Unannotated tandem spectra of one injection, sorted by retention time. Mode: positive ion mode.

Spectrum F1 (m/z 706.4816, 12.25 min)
525.351 ... 999
438.288 ... 943
496.330 ... 848
409.267 ... 840
467.308 ... 839
583.393 ... 798
554.371 ... 739
496.832 ... 661
380.245 ... 646
583.896 ... 625
612.414 ... 624
641.434 ... 619
415.940 ... 598
525.852 ... 567
467.811 ... 544
435.287 ... 527
641.935 ... 515
554.873 ... 498

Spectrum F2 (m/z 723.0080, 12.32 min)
709.735 ... 999
709.482 ... 628
709.987 ... 600
710.240 ... 413
467.309 ... 190
710.484 ... 170
612.410 ... 161
685.440 ... 159
525.354 ... 144
583.390 ... 133
438.288 ... 131
641.433 ... 130
583.893 ... 120
409.265 ... 119
710.742 ... 118
554.372 ... 111
496.334 ... 108
467.813 ... 101

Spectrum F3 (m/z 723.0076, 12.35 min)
709.735 ... 999
709.985 ... 695
709.484 ... 666
710.243 ... 505
685.436 ... 263
710.489 ... 247
438.287 ... 221
525.349 ... 211
496.333 ... 197
612.414 ... 173
409.265 ... 166
467.308 ... 159
554.367 ... 152
583.391 ... 151
525.856 ... 139
699.473 ... 131
641.440 ... 127
389.251 ... 122

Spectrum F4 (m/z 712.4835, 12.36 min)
709.737 ... 999
709.988 ... 907
709.486 ... 676
710.238 ... 548
710.489 ... 269
710.741 ... 108

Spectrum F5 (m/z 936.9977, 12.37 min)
525.351 ... 999
583.393 ... 988
467.309 ... 987
496.330 ... 952
612.413 ... 762
670.458 ... 739
438.287 ... 686
554.370 ... 682
641.434 ... 657
554.877 ... 652
699.476 ... 651
496.832 ... 602
612.916 ... 592
438.791 ... 569
525.853 ... 555
583.894 ... 528
409.270 ... 515
467.811 ... 452

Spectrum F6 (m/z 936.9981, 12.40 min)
525.352 ... 999
496.327 ... 993
467.308 ... 874
583.394 ... 860
612.414 ... 836
554.371 ... 780
438.289 ... 735
641.436 ... 728
670.455 ... 672
612.916 ... 601
496.832 ... 573
554.874 ... 569
409.269 ... 544
583.895 ... 519
525.853 ... 480
641.934 ... 454
699.477 ... 439
380.245 ... 420

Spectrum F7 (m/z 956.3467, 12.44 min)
938.650 ... 999
938.314 ... 555
938.987 ... 508
939.325 ... 427
554.374 ... 292
583.391 ... 242
939.665 ... 236
583.895 ... 223
641.440 ... 220
612.416 ... 212
641.936 ... 198
496.332 ... 196
438.290 ... 165
699.478 ... 155
670.957 ... 154
175.133 ... 153
467.306 ... 149
505.339 ... 149

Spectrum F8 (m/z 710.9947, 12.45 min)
709.485 ... 999
467.310 ... 46
496.331 ... 42
554.374 ... 41
612.416 ... 40
525.354 ... 40
710.991 ... 38
583.394 ... 37
438.288 ... 35
409.266 ... 35

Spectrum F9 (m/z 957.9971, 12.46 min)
957.999 ... 999
938.651 ... 216
938.980 ... 172
938.317 ... 146
939.321 ... 79
583.397 ... 57
525.354 ... 56
496.329 ... 51
554.372 ... 46
939.654 ... 45
583.894 ... 39
467.306 ... 37
438.287 ... 35
670.457 ... 32
612.414 ... 32
612.909 ... 31
699.481 ... 30
641.435 ... 29

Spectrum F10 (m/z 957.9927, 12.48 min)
957.997 ... 999
938.650 ... 219
938.987 ... 211
938.319 ... 166
939.330 ... 82
409.267 ... 65
525.351 ... 55
612.413 ... 50
496.331 ... 49
467.311 ... 48
939.655 ... 47
438.291 ... 47
554.369 ... 46
641.439 ... 40
612.917 ... 33
670.457 ... 32
583.392 ... 31
496.839 ... 31

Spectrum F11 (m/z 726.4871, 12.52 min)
724.246 ... 999
724.498 ... 899
723.995 ... 605
724.749 ... 509
709.736 ... 153
709.984 ... 124
709.486 ... 90
710.237 ... 78
710.487 ... 34
685.435 ... 33

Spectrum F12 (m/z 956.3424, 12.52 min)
938.652 ... 999
938.984 ... 638
938.317 ... 561
554.370 ... 381
525.353 ... 347
467.306 ... 342
496.328 ... 310
583.393 ... 267
670.454 ... 264
409.269 ... 241
699.475 ... 226
612.409 ... 216
438.292 ... 208
117.092 ... 204
939.332 ... 201
641.437 ... 191
612.915 ... 189
583.900 ... 183

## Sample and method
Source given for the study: food fermentation metagenome
Instrument: maXis
Preparation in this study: Standard ethanol extraction; C18 reversed-phase UHPLC, Bruker maXis Impact QTOF, positive polarity LC-MS/MS.
Sample: method: C18 RP-UHPLC, positive polarity, maXis Impact; extract: ethanol
Study: GFOP - Food - Plate18 fermentedLQ
Tags: Global FoodOmics, GFOP, food, fermented, liquid, beverage
Accession: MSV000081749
